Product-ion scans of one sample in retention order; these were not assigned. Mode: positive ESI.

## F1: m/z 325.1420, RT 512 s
+++ > 33 %: [283.1314]
++ 8–33 %: [135.0435, 149.0956, 173.0954, 189.0540, 203.0697, 245.0800, 283.0970, 297.1475, 307.1302, 325.1420]
+ ≤ 8 %: [95.0852, 105.0695, 107.0852, 109.1006, 121.1007, 145.1008, 177.0538, 191.1059, 205.1217, 215.0699, 227.0699, 233.1156, 241.0853, 255.1010, 265.1208, 267.1003]

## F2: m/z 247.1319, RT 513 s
+++ > 33 %: [169.1006, 211.1110, 247.1320]
++ 8–33 %: [171.0796, 183.1162, 187.1111, 229.1217]
+ ≤ 8 %: [149.0591, 155.0847, 159.0797, 159.1160, 168.0927, 173.0951, 173.1316, 187.0748, 189.0906, 193.1005, 196.0875, 201.1268]

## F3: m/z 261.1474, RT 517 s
+++ > 33 %: [261.1475]
++ 8–33 %: [173.1317, 187.1109, 191.1422, 201.0905, 201.1265, 219.1377, 233.1531, 247.1315]
+ ≤ 8 %: [119.0853, 131.0851, 133.1011, 134.0632, 145.1008, 147.0785, 157.1010, 159.0802, 159.1165, 161.0958, 161.1320, 173.0959, 175.1111, 177.1272, 183.1159, 189.0901, 215.1060, 215.1427, 217.1560, 218.1301, 229.0850, 229.1217, 243.1006, 243.1382, 243.1729]

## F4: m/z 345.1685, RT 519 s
+++ > 33 %: [267.1003, 327.1576]
++ 8–33 %: [135.0435, 177.0539, 189.0538, 309.1468]
+ ≤ 8 %: [123.1163, 151.1112, 175.1110, 193.1214, 345.1674]

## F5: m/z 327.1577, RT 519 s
+++ > 33 %: [177.0540, 267.1005, 327.1576]
++ 8–33 %: [135.0435, 151.1113, 175.1111, 189.0539, 309.1471]
+ ≤ 8 %: [81.0697, 93.0697, 105.0696, 107.0850, 109.0643, 109.1007, 116.0161, 121.1006, 123.1164, 133.1004, 147.1163, 155.1534, 165.1268, 193.1214, 203.0690, 205.0490, 217.0851, 219.1009, 245.1686, 253.0852, 285.1107, 291.1370, 299.1631]

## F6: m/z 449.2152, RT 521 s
+++ > 33 %: [237.1631, 449.2192]
++ 8–33 %: [81.0696, 95.0486, 107.0852, 109.0643, 109.1009, 119.0849, 121.0643, 121.1006, 123.0800, 125.0957, 133.1006, 135.0797, 137.0956, 145.1005, 147.0799, 147.1164, 149.0954, 151.0748, 157.1008, 159.1164, 165.0904, 173.0961, 175.1103, 185.1320, 187.1116, 195.1158, 199.1109, 203.1057, 295.1678, 297.1826, 357.1678, 371.1859, 399.1767, 431.2450]

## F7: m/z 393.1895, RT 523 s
+++ > 33 %: [393.1895]
++ 8–33 %: [119.0854, 133.1008, 157.1010, 161.0954, 227.1420, 269.1516, 271.1682, 301.1416, 315.1564, 361.1633, 363.1796, 375.2184]
+ ≤ 8 %: [95.0851, 105.0690, 109.1007, 123.0801, 135.0795, 135.1163, 143.0850, 149.0954, 165.0908, 173.0956, 175.1120, 185.1324, 187.1114, 203.1781, 227.1058, 287.1271, 315.1941, 317.1738, 333.1682, 343.1519, 343.1891, 347.1845, 375.1756]

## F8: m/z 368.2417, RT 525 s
+++ > 33 %: [273.1836, 319.1888]
++ 8–33 %: [227.1786, 229.1943, 255.1729, 351.2154]
+ ≤ 8 %: [95.0852, 119.0852, 121.1006, 157.1008, 159.1168, 213.1269, 245.1890, 301.1788, 305.1736, 305.2099, 315.1939, 319.1530, 333.1673, 333.2057, 337.2007, 351.1785, 368.2410]

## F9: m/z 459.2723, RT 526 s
+++ > 33 %: [147.0798, 161.0955, 381.2415]
++ 8–33 %: [81.0698, 93.0696, 95.0850, 105.0697, 107.0852, 109.1010, 119.0852, 121.1007, 123.0802, 131.0849, 133.1007, 135.0800, 135.1164, 137.0957, 143.0851, 145.1008, 149.0956, 157.1007, 159.0799, 159.1164, 163.1109, 171.1161, 173.0947, 175.1115, 175.1474, 185.1318, 187.1105, 201.1267, 203.1421, 213.1264, 215.1423, 363.2303, 399.2517]

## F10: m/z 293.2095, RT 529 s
+++ > 33 %: [111.0800, 161.0954, 177.1266, 201.1264, 203.1422]
++ 8–33 %: [129.0904, 149.0955]
+ ≤ 8 %: [81.0698, 85.0645, 93.0695, 133.1003, 135.0798, 159.1163, 161.1313, 175.1111, 215.1419, 257.1890, 275.1988]

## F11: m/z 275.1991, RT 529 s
+++ > 33 %: [161.0955, 201.1264, 203.1423]
++ 8–33 %: [111.0800, 177.1268, 243.1004, 257.1888, 275.1991]
+ ≤ 8 %: [81.0696, 93.0694, 95.0854, 133.1004, 135.0799, 143.0851, 149.0956, 159.0798, 159.1163, 161.1321, 173.0952, 175.1116, 187.1109, 187.1474, 201.0911, 215.1067, 215.1429, 219.1737, 229.1941, 257.1160]

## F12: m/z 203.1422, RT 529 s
+++ > 33 %: [161.0954, 203.1423]
++ 8–33 %: [133.1005, 175.1111]
+ ≤ 8 %: [84.9596, 105.0693, 119.0849, 131.0849, 135.0798, 143.0846, 145.1006, 147.0797, 157.1007, 159.0801, 159.1165, 160.0878, 162.1038]

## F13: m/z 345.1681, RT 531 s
+++ > 33 %: [109.1007, 327.1576]
++ 8–33 %: [127.1112, 177.0538, 189.0537, 257.1163, 345.1660]
+ ≤ 8 %: [107.0853, 121.1007, 133.1004, 135.0437, 175.1115, 217.0861, 229.0855, 239.1051, 239.1430, 241.0844, 253.0850, 253.1209, 257.1525, 267.1002, 267.1353, 271.0965, 285.1109, 285.1471, 285.1808, 299.1619, 309.1480, 313.1415, 313.1765, 327.1932]

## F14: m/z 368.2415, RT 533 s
+++ > 33 %: [287.1988, 305.2091, 315.1940, 333.2044, 351.2153]
++ 8–33 %: [81.0697, 95.0852, 119.0853, 133.1004, 159.1162, 167.1427, 175.1114, 189.1263, 209.0804, 217.1220, 227.1786, 229.1582, 245.1521, 259.2043, 261.1824, 261.2209, 263.1267, 269.1872, 273.1832, 297.1831, 312.1068, 319.1884, 333.1688, 351.1783]
+ ≤ 8 %: [173.1319, 185.1319, 241.1940, 273.1483, 301.1782, 305.1753, 351.1441]

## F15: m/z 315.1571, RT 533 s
+++ > 33 %: [255.1368, 283.1313, 315.1570]
++ 8–33 %: [227.1421]
+ ≤ 8 %: [185.0954, 213.1260, 237.1264, 297.1469, 297.1834]

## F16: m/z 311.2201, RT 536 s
+++ > 33 %: [179.1426, 193.1591, 195.1371, 203.1424, 221.1531]
++ 8–33 %: [81.0699, 93.0696, 95.0853, 97.0647, 99.0439, 107.0853, 109.1005, 111.0802, 119.0854, 121.1006, 123.0799, 123.1163, 127.0748, 133.1008, 135.1160, 147.1162, 151.1112, 153.0903, 159.1178, 161.0950, 161.1321, 165.1266, 173.1320, 175.1481, 201.1634, 219.1735, 237.1848, 239.1617, 257.1887, 275.1982, 293.2101]

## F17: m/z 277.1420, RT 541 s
+++ > 33 %: [231.1371, 241.1214, 259.1316, 277.1423]
++ 8–33 %: [139.0748, 151.0747, 165.0903, 189.0901, 189.1265, 203.1058, 213.1266, 215.1060, 217.1213, 226.0986]
+ ≤ 8 %: [83.0486, 93.0695, 135.0800, 149.0958, 157.1005, 163.0751, 171.1161, 175.0743, 175.1110, 177.0900, 185.1316, 187.1112, 190.0984, 195.1161, 199.1103, 202.0980, 203.1417, 216.1136, 217.0885, 223.1112, 244.1083, 249.1109]

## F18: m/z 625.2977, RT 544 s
+++ > 33 %: [280.1875, 467.2559, 607.2880, 625.2998]
++ 8–33 %: [93.0697, 105.0695, 107.0853, 119.0849, 121.1009, 137.0957, 147.1163, 161.1319, 173.0958, 187.1116, 213.1257, 281.1917, 289.1568, 293.1518, 457.1960, 485.2674, 495.2506, 513.2598, 529.2550]
+ ≤ 8 %: [91.9108, 109.0643, 133.1002, 151.0744, 157.1008, 159.1167, 175.1108, 185.0948, 185.1322, 239.1055, 429.2017, 439.2600, 531.2739]

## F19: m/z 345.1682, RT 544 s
+++ > 33 %: [109.1008, 327.1577]
++ 8–33 %: [88.0754, 127.1113, 135.0435, 151.1112, 177.0539, 189.0539, 226.1789, 289.1320, 345.1675]
+ ≤ 8 %: [81.0696, 109.0644, 121.1005, 175.1112, 193.1213, 215.0692, 239.1059, 257.0793, 257.1162, 258.2048, 267.1000, 267.1369, 285.1472, 309.1464]

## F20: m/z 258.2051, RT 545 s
+++ > 33 %: [226.1793]
++ 8–33 %: [81.0697, 163.1475, 173.1317, 180.1739, 181.1579]
+ ≤ 8 %: [83.0853, 93.0695, 95.0851, 97.0644, 97.1008, 107.0851, 109.1007, 111.0799, 121.1006, 124.1115, 131.0849, 191.1423, 198.1842, 208.1687, 258.2050]

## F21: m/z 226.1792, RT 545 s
+++ > 33 %: [180.1739, 226.1794]
++ 8–33 %: [81.0697, 83.0853, 93.0696, 95.0852, 97.1008, 107.0851, 121.1007, 163.1475, 173.1319, 181.1580, 198.1846, 208.1689]
+ ≤ 8 %: [79.0541, 84.9595, 85.0646, 86.0598, 91.0538, 96.0802, 97.0645, 100.0753, 109.1009, 110.0959, 111.0800, 114.0909, 123.1163, 124.1115, 125.0956, 128.1064, 131.0851, 135.1162, 138.1272, 143.9961, 162.0068, 190.1581]

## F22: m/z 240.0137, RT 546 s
+++ > 33 %: [179.9929, 207.9877, 240.0138]
+ ≤ 8 %: [91.0540, 119.0850, 136.0209, 198.0033]

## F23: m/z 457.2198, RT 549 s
+++ > 33 %: [99.0436, 123.0799, 315.1215, 457.2172]
++ 8–33 %: [81.0699, 93.0696, 95.0852, 97.0645, 107.0853, 109.0641, 119.0850, 124.0877, 125.0960, 135.0798, 149.0957, 171.1161, 173.0951, 185.0960, 203.1064, 227.1052, 257.0795, 259.0951, 271.0967, 271.1314, 273.1105, 281.1172, 287.1264, 289.1418, 297.1124, 299.1284, 317.1367, 397.1979, 408.2080, 411.2169, 425.1949, 439.2477]

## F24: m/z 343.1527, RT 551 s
+++ > 33 %: [255.1006]
++ 8–33 %: [121.0641, 135.0433, 173.0959, 177.0537, 189.0539, 283.1311, 325.1425, 343.1524]
+ ≤ 8 %: [95.0851, 107.0849, 121.1008, 123.0799, 137.0957, 141.0904, 149.0959, 191.1059, 201.0537, 203.0695, 217.0852, 227.0691, 235.0964, 237.0898, 269.1176, 269.1529, 283.0957, 283.1651, 307.1318, 311.1267, 325.1787]

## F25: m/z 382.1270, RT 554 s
+++ > 33 %: [147.0435, 333.0743]
++ 8–33 %: [159.0436, 219.0641, 247.0748, 263.0689, 287.0688]
+ ≤ 8 %: [91.0540, 119.0852, 145.1004, 159.1159, 171.1160, 187.0387, 193.0644, 205.0486, 207.0800, 213.1633, 259.0741, 259.1664, 269.1534, 287.1620, 289.0843, 305.1741, 315.0650, 315.1580, 333.1672, 347.1842, 365.1006, 365.1551, 365.1955]

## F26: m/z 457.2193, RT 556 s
+++ > 33 %: [123.0799, 457.2137]
++ 8–33 %: [81.0699, 91.0541, 93.0697, 95.0852, 99.0439, 109.0644, 119.0850, 124.0880, 125.0958, 135.0798, 161.0956, 175.0744, 213.0912, 257.1159, 259.0948, 259.1332, 271.1314, 273.1115, 289.1053, 289.1418, 315.1209, 317.1376, 439.2080]
+ ≤ 8 %: [97.0647, 107.0853, 121.1005, 131.0847, 135.1159, 147.1160, 157.0998, 159.0798, 189.0900, 227.1053, 287.1270]

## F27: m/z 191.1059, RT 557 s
+++ > 33 %: [131.0850, 133.1006, 159.0799, 191.1059]
+ ≤ 8 %: [91.0538, 105.0694, 121.1011, 135.0797, 145.1006, 149.0951, 163.1114, 173.0951]

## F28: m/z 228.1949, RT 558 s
+++ > 33 %: [81.0696, 95.0850, 109.1005, 175.1471]
++ 8–33 %: [83.0852, 93.0694, 97.0642, 97.1005, 107.0849, 111.0797, 119.0848, 123.1160, 133.1003, 137.0952, 147.1159, 151.1472, 193.1575, 211.1681, 228.1945]
+ ≤ 8 %: [79.0539, 85.0644, 91.0537, 99.0798, 105.0693, 111.1161, 115.0747, 121.1004, 123.0797, 125.0953, 129.0902, 135.1160, 149.1317, 151.1110, 210.1840]

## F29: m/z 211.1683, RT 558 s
+++ > 33 %: [81.0697, 83.0853, 95.0852, 109.1008, 119.0851, 133.1006, 175.1474, 193.1579]
++ 8–33 %: [79.0541, 91.0539, 93.0696, 97.0644, 97.1008, 105.0695, 107.0851, 111.0800, 121.1007, 135.1163, 137.0956, 147.1162, 149.1319, 151.1476, 211.1685]
+ ≤ 8 %: [83.0489, 85.0646, 99.0800, 101.0593, 109.0643, 111.1164, 115.0747, 123.0799, 123.1163, 125.0956, 127.0748, 137.1318, 151.1112]

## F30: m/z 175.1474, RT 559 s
+++ > 33 %: [175.1475]
++ 8–33 %: [81.0697, 91.0539, 93.0695, 95.0851, 105.0695, 119.0851, 133.1006, 147.1162]
+ ≤ 8 %: [79.0541, 83.0854, 88.0212, 107.0851, 109.1009, 121.1007, 130.0310, 131.0850, 173.1315]

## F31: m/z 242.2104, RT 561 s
+++ > 33 %: [242.2106]
++ 8–33 %: [81.0697, 95.0852, 109.1008, 175.1475, 210.1845, 225.1843]
+ ≤ 8 %: [79.0542, 83.0854, 84.0805, 85.0645, 86.0597, 91.0538, 93.0695, 97.0643, 97.1009, 99.0800, 100.0752, 105.0695, 107.0852, 110.0961, 111.0800, 114.0909, 119.0851, 121.1008, 123.0796, 123.1164, 125.0956, 133.1007, 137.0963, 147.1161, 149.1321, 192.1740, 193.1579]

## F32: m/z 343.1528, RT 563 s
+++ > 33 %: [135.0435, 189.0539, 283.0952, 307.1314, 325.1426, 343.1526]
++ 8–33 %: [81.0697, 95.0852, 109.1009, 121.0648, 121.1006, 137.0957, 145.1008, 149.0958, 173.0954, 177.0534, 203.0695, 205.0493, 223.1110, 227.0691, 241.0854, 241.1210, 243.0646, 265.1210, 283.1314, 283.1678, 297.1465, 311.1252, 311.1631, 311.2031]
+ ≤ 8 %: [83.0489, 107.0851, 243.1008, 269.1162, 297.1804, 325.1784]

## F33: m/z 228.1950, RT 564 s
+++ > 33 %: [81.0698, 83.0854, 95.0852, 109.1009, 175.1476]
++ 8–33 %: [93.0696, 97.0646, 97.1009, 105.0695, 107.0850, 111.0801, 119.0851, 133.1008, 137.0959, 147.1162, 149.1320, 151.1479, 193.1582, 211.1687, 228.1953]
+ ≤ 8 %: [79.0542, 85.0646, 91.0539, 99.0803, 111.1164, 115.0748, 121.1009, 123.0799, 123.1166, 129.0905, 135.1161, 141.0908, 163.9645]

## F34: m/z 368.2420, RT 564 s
+++ > 33 %: [155.1061, 277.2150, 305.2095]
++ 8–33 %: [161.1319, 187.1474, 203.1421, 203.1785, 215.1425, 221.1893, 259.2046, 287.1989]
+ ≤ 8 %: [95.0851, 99.0800, 107.0851, 111.0800, 113.0957, 119.0848, 121.1008, 133.1005, 137.0959, 139.1111, 145.1006, 163.1474, 165.1267, 177.1267, 189.1265, 205.1580, 213.1628, 231.1736, 233.1525, 241.1945, 249.1840, 269.1888, 351.2152]

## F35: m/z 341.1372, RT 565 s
+++ > 33 %: [121.1007, 135.0435, 221.0439, 281.1159, 323.1264, 341.1365]
++ 8–33 %: [107.0852, 109.1009, 123.0800, 161.0953, 171.0799, 189.0541, 189.0903, 217.0491, 283.0955, 295.1315, 305.1161]
+ ≤ 8 %: [81.0698, 93.0696, 95.0851, 105.0696, 119.0851, 125.0960, 137.0959, 147.0436, 147.0797, 165.0904, 177.0548, 229.0488, 231.0641, 243.0635, 245.0795, 259.1266, 265.0847, 271.0955, 299.1256]

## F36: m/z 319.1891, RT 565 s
+++ > 33 %: [111.0800, 143.0850, 185.1318, 213.1266, 231.1373, 287.1626]
++ 8–33 %: [93.0696, 145.1006, 155.1534, 171.1161, 177.0907, 189.0901, 195.1165, 201.1268, 203.1427, 241.1217, 241.1572, 243.1731, 259.1700, 301.1783, 319.1886]
+ ≤ 8 %: [95.0852, 119.0852, 159.1164, 173.0955, 185.0971, 187.1111, 227.1060, 229.1217, 245.1527, 259.1325, 263.1632, 269.1530, 273.1839, 287.1306, 301.2148]

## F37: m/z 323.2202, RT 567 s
+++ > 33 %: [151.0748, 239.1632, 305.2091, 323.2203]
++ 8–33 %: [85.0646, 95.0849, 107.0850, 123.0799, 137.1319, 149.1323, 163.1111, 169.0853, 179.1058, 185.1318, 189.0903, 191.1060, 203.1426, 209.1163, 221.1526, 245.1526, 281.1155, 287.1994]
+ ≤ 8 %: [81.0697, 83.0853, 119.0850, 121.1005, 133.1002, 135.1163, 145.1008, 147.1160, 177.0904, 191.1424, 197.1164, 203.1055, 259.2047, 291.1206]

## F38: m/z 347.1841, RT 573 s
+++ > 33 %: [111.0436, 205.1216]
++ 8–33 %: [83.0490, 315.1574]
+ ≤ 8 %: [129.0177, 135.0798, 187.1110]

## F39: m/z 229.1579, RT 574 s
+++ > 33 %: [229.1577]
++ 8–33 %: [95.0851, 109.1006, 137.1319, 143.0846, 157.1007, 158.1084, 159.1163, 169.1007, 171.1156, 186.1398, 187.1473, 196.1234, 211.1473]
+ ≤ 8 %: [81.0696, 83.0853, 93.0694, 96.0883, 110.1041, 119.0853, 131.0845, 145.1014, 155.0847, 155.1063, 161.1317, 169.1225, 173.0596, 173.0944, 176.1510, 179.1421, 183.1162, 185.1317, 187.1112, 197.1161, 201.1268, 211.1275]

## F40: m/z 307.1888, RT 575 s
+++ > 33 %: [229.1578]
++ 8–33 %: [159.1162, 187.1478, 211.1476, 243.2092, 307.1865]
+ ≤ 8 %: [81.0698, 105.0695, 107.0852, 109.1009, 119.0853, 121.1006, 131.0856, 133.1006, 135.0798, 143.0849, 145.1004, 157.1006, 158.1086, 161.0958, 169.1001, 171.1161, 173.0951, 173.1319, 187.1114, 201.1268, 215.1059, 215.1426, 229.1213, 247.1322, 247.1683, 271.2049, 275.1261, 275.1631, 289.1778, 289.2144]

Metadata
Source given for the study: environmental samples
Instrument: Q Exactive
Method: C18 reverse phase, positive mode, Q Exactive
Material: soil dissolved organic matter
Extract: solid phase extraction (PPL), methanol
Setting: Amazon rain-forest soil
Data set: Soil DOM
Repository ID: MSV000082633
